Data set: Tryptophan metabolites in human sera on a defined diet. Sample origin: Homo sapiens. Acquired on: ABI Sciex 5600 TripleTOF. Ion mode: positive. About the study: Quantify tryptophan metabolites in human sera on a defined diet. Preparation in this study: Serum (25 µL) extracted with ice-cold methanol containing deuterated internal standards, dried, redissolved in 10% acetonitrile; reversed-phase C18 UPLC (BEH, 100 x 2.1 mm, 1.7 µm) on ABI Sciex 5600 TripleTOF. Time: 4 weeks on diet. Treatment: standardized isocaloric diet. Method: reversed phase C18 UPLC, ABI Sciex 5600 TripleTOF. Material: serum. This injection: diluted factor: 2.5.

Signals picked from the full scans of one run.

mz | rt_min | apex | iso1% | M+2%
261.162 | 3.72 | 7.5e2 | - | -
130.978 | 3.80 | 1.9e3 | - | -
352.356 | 3.80 | 1.5e3 | 36 | -
182.099 | 3.80 | 9.3e2 | - | -
165.071 | 3.80 | 7.5e2 | - | -
208.964 | 3.80 | 7.4e2 | - | -
213.135 | 3.84 | 7.3e2 | - | -
114.101 | 4.03 | 7.4e2 | - | -
169.103 | 4.10 | 3.1e3 | - | -
227.113 | 4.10 | 3.1e3 | - | -
123.091 | 4.10 | 1.9e3 | - | -
258.047 | 4.10 | 1.2e3 | - | -
173.098 | 4.14 | 1.8e3 | - | -
195.934 | 4.18 | 6.9e2 | - | -
197.149 | 4.45 | 2.5e3 | 19 | -
125.118 | 4.68 | 1.0e3 | - | -
213.134 | 4.68 | 9.8e2 | 20 | -
211.117 | 4.68 | 9.4e2 | - | -
153.105 | 4.68 | 7.0e2 | - | -
177.109 | 4.68 | 6.8e2 | - | -
279.202 | 4.72 | 1.5e3 | - | -
217.129 | 4.79 | 2.1e3 | 13 | -
257.128 | 4.79 | 1.8e3 | 14 | -
327.239 | 4.79 | 1.6e3 | - | -
144.115 | 4.83 | 1.7e3 | - | -
88.046 | 4.83 | 1.1e3 | - | -
245.163 | 4.83 | 7.5e2 | - | -
352.354 | 4.87 | 8.3e2 | 34 | -
130.062 | 4.91 | 1.7e3 | - | -
209.101 | 4.99 | 1.3e3 | - | -
169.103 | 4.99 | 7.8e2 | - | -
313.191 | 5.14 | 1.1e5 | - | -
120.091 | 5.14 | 1.6e3 | - | -
114.101 | 5.14 | 7.5e2 | - | -
195.102 | 5.18 | 1.4e4 | 12 | 2
321.204 | 5.22 | 1.8e3 | - | -
187.116 | 5.25 | 3.1e3 | - | -
227.114 | 5.25 | 3.1e3 | - | -
183.122 | 5.29 | 6.8e2 | - | -
271.145 | 5.41 | 3.6e3 | - | -
114.101 | 5.41 | 1.7e3 | - | -
123.091 | 5.41 | 1.4e3 | - | -
169.103 | 5.41 | 1.4e3 | - | -
182.097 | 5.41 | 1.1e3 | - | -
187.115 | 5.41 | 1.1e3 | - | -
258.047 | 5.41 | 1.0e3 | - | -
160.113 | 5.41 | 7.7e2 | 13 | -
289.196 | 5.41 | 7.4e2 | - | -
141.104 | 5.41 | 7.2e2 | - | -
151.089 | 5.41 | 7.0e2 | - | -
132.114 | 5.41 | 6.5e2 | - | -
228.156 | 5.56 | 1.1e3 | - | -
169.103 | 5.56 | 1.0e3 | - | -
170.135 | 5.60 | 5.6e3 | - | -
210.132 | 5.60 | 3.4e3 | - | -
153.106 | 5.60 | 9.3e2 | - | -
142.136 | 5.60 | 9.0e2 | - | -
271.146 | 5.60 | 8.9e2 | - | -
227.152 | 5.71 | 4.3e3 | - | -
169.103 | 5.71 | 9.4e2 | - | -
211.166 | 5.75 | 1.2e3 | 18 | -
89.946 | 5.87 | 7.7e2 | - | -
129.079 | 5.87 | 6.9e2 | - | -
333.229 | 5.91 | 6.7e2 | 21 | -
120.092 | 5.94 | 2.8e3 | - | -
166.103 | 5.94 | 1.4e3 | - | -
117.945 | 5.94 | 9.1e2 | - | -
489.290 | 6.02 | 1.5e3 | - | -
418.242 | 6.02 | 1.1e3 | - | -
352.354 | 6.02 | 6.6e2 | 36 | -
194.135 | 6.06 | 2.2e3 | 19 | -
112.965 | 6.06 | 1.4e3 | - | -
158.977 | 6.10 | 2.2e3 | - | -
155.121 | 6.10 | 1.7e3 | - | -
172.150 | 6.14 | 4.5e3 | 12 | -
109.110 | 6.14 | 1.2e3 | - | -
178.105 | 6.21 | 1.6e3 | - | -
132.093 | 6.21 | 6.8e2 | - | -
286.234 | 6.25 | 3.5e3 | 20 | -
96.969 | 6.29 | 2.4e3 | - | -
377.261 | 6.29 | 6.9e2 | 19 | -
241.131 | 6.33 | 3.4e3 | - | -
201.134 | 6.33 | 3.0e3 | 16 | -
188.091 | 6.33 | 2.6e3 | - | -
130.077 | 6.33 | 1.7e3 | - | -
234.120 | 6.33 | 8.9e2 | 22 | -
272.065 | 6.33 | 7.2e2 | - | -
236.194 | 6.40 | 6.9e2 | - | -
118.096 | 6.40 | 6.7e2 | - | -
197.138 | 6.44 | 2.2e3 | - | -
241.131 | 6.56 | 3.0e3 | - | -
239.117 | 6.71 | 5.9e3 | - | -
173.097 | 6.71 | 8.4e2 | - | -
221.103 | 6.71 | 7.5e2 | - | -
421.290 | 6.71 | 6.9e2 | - | -
259.183 | 6.75 | 1.7e3 | - | -
175.052 | 6.75 | 6.7e2 | - | -
223.119 | 6.79 | 1.4e3 | - | -
153.039 | 6.79 | 8.3e2 | - | -
158.133 | 6.79 | 6.8e2 | - | -
